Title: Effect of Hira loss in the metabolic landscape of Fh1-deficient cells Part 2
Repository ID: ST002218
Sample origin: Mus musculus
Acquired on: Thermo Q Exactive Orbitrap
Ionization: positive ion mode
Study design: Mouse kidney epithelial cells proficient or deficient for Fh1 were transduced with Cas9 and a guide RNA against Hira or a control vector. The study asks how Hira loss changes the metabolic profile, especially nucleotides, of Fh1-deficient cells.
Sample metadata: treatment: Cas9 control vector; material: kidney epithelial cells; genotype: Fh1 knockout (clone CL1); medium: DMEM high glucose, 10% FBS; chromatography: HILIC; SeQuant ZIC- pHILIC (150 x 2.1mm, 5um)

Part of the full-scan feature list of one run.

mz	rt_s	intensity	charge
347.136	205	1.5e5	-
516.291	205	1.2e5	-
166.079	205	1.2e5	-
115.063	207	1.1e6	-
352.198	207	3.9e5	-
229.155	207	3.3e5	-
442.064	207	1.8e5	-
121.084	208	9.0e5	-
158.117	208	3.9e5	-
307.143	208	3.2e5	-
440.067	208	2.0e5	-
146.118	208	1.4e5	-
114.100	209	2.7e5	-
86.071	209	1.6e5	-
166.073	210	7.3e5	-
656.252	210	2.7e5	-
288.225	210	1.6e5	-
189.073	210	1.5e5	-
102.128	212	1.2e6	-
98.984	212	6.1e5	-
252.048	212	1.3e5	-
137.046	213	2.8e5	-
302.305	213	1.8e5	-
300.289	213	1.2e5	-
114.091	214	1.2e6	-
114.055	214	2.6e5	-
91.054	214	2.3e5	-
105.074	214	1.8e5	-
445.666	214	1.6e5	-
166.100	215	7.6e5	-
98.984	215	6.7e5	-
405.221	215	5.1e5	-
141.113	215	4.8e5	-
294.154	215	4.5e5	-
212.105	215	4.3e5	-
732.552	215	2.4e5	-
275.103	215	2.3e5	-
107.070	215	2.0e5	-
733.556	215	1.9e5	-
212.064	215	1.8e5	-
786.599	215	1.7e5	-
760.583	215	1.7e5	-
496.081	215	1.6e5	-
393.202	215	1.5e5	-
104.058	217	1.0e6	-
166.074	217	9.8e5	-
194.118	217	7.9e5	-
88.076	217	6.8e5	-
81.045	217	5.0e5	-
237.087	217	4.7e5	-
120.045	217	4.5e5	-
332.169	217	1.2e5	-
166.062	218	1.3e6	1
166.028	218	1.0e6	-
121.078	218	7.7e5	-
120.093	218	7.6e5	-
120.066	218	6.3e5	-
120.087	218	6.3e5	-
548.296	218	6.1e5	1
208.116	218	5.3e5	-
120.118	218	4.1e5	-
305.251	218	3.9e5	-
121.065	218	2.6e5	-
470.239	218	2.3e5	-
210.050	219	1.2e6	-
188.068	219	7.0e5	-
148.076	219	6.2e5	-
421.137	219	5.6e5	-
77.038	219	3.8e5	-
568.311	219	3.6e5	-
209.069	219	3.0e5	-
259.069	219	2.2e5	-
102.091	220	7.0e5	-
261.121	220	4.4e5	-
226.082	220	4.0e5	-
105.070	220	3.6e5	-
119.073	220	3.5e5	-
102.046	220	3.0e5	-
172.075	220	1.9e5	-
91.054	222	4.5e5	-
175.108	222	3.1e5	-
478.254	222	2.7e5	-
408.209	222	2.6e5	-
212.081	222	2.3e5	-
353.147	222	2.1e5	-
93.070	222	1.8e5	-
377.174	223	1.3e6	1
120.084	223	1.2e6	-
172.116	223	1.0e6	-
382.200	223	4.5e5	1
120.096	223	4.0e5	-
512.249	223	3.7e5	-
331.165	223	3.5e5	-
758.568	223	3.3e5	1
145.084	223	3.1e5	-
166.114	223	3.1e5	-
394.189	223	2.6e5	-
404.236	223	2.3e5	-
232.129	223	2.2e5	-
421.200	223	2.1e5	-
193.095	224	1.2e6	-
492.087	224	5.5e5	1
339.621	224	5.0e5	2
422.184	224	2.2e5	-
161.107	224	2.2e5	-
384.176	224	1.7e5	-
203.103	225	4.5e5	-
166.060	225	3.9e5	-
446.219	225	2.4e5	-
137.080	225	2.2e5	-
97.040	225	2.2e5	-
103.131	225	1.6e5	-
152.128	225	1.3e5	-
461.138	227	2.2e5	-
424.186	227	1.9e5	-
212.128	227	1.8e5	-
445.666	227	1.7e5	-
405.190	227	1.4e5	-
406.223	227	1.2e5	-
281.140	228	3.6e5	-
365.207	228	2.3e5	-
191.128	228	1.6e5	-
656.252	229	3.9e5	1
447.159	229	2.1e5	-
550.708	229	1.5e5	-
191.085	230	7.0e5	1
216.066	230	2.1e5	-
212.109	230	1.7e5	-
256.165	230	1.7e5	-
137.081	230	1.6e5	-
298.114	230	1.6e5	-
212.179	230	1.4e5	-
212.012	230	1.3e5	-
405.201	230	1.2e5	-
114.091	232	1.2e6	-
88.076	232	6.3e5	-
98.984	232	5.6e5	-
212.105	232	3.7e5	-
160.097	232	1.9e5	-
177.054	232	1.5e5	-
118.086	233	8.9e5	-
227.139	233	1.3e5	-
252.188	233	1.1e5	-
262.165	234	7.7e5	-
315.158	236	3.4e5	-
212.130	236	2.0e5	-
146.081	236	1.3e5	-
141.113	237	4.5e5	-
158.081	237	3.1e5	-
246.124	237	1.8e5	-
330.060	237	1.1e5	-
342.202	238	2.3e5	-
186.124	238	1.5e5	-
221.092	238	1.2e5	-
148.097	239	1.2e6	1
144.102	239	4.6e5	-
162.022	239	1.4e5	-
137.046	241	4.6e5	-
228.098	242	8.1e5	1
159.113	242	6.2e5	-
76.076	242	2.8e5	-
212.060	242	1.8e5	-
172.097	242	1.4e5	-
79.021	243	8.3e5	-
228.123	243	7.3e5	1
262.118	243	1.7e5	-
212.181	243	1.4e5	-
361.222	243	1.2e5	-
786.599	244	1.4e5	-
88.076	246	5.7e5	-
161.092	246	5.5e5	-
132.110	246	3.4e5	-
444.270	246	2.9e5	1
202.180	246	1.2e5	-
147.080	246	1.2e5	-
112.051	247	1.1e6	-
124.087	247	6.8e5	-
439.185	247	1.2e5	-
371.237	248	4.5e5	-
478.265	248	3.8e5	-
164.092	248	1.2e5	-
530.142	249	2.6e5	-
154.086	249	1.4e5	-
319.054	251	3.3e5	-
240.170	251	1.5e5	-
201.087	251	1.3e5	-
129.102	252	4.5e5	-
179.048	252	3.7e5	-
310.140	252	2.4e5	-
198.087	252	1.7e5	-
185.129	252	1.6e5	-
212.179	252	1.4e5	-
350.192	253	5.3e5	-
106.086	253	2.8e5	-
116.107	253	2.0e5	-
89.071	253	1.5e5	-
79.021	254	9.6e5	-
452.167	254	3.4e5	-
101.060	254	2.7e5	-
204.113	254	2.3e5	-
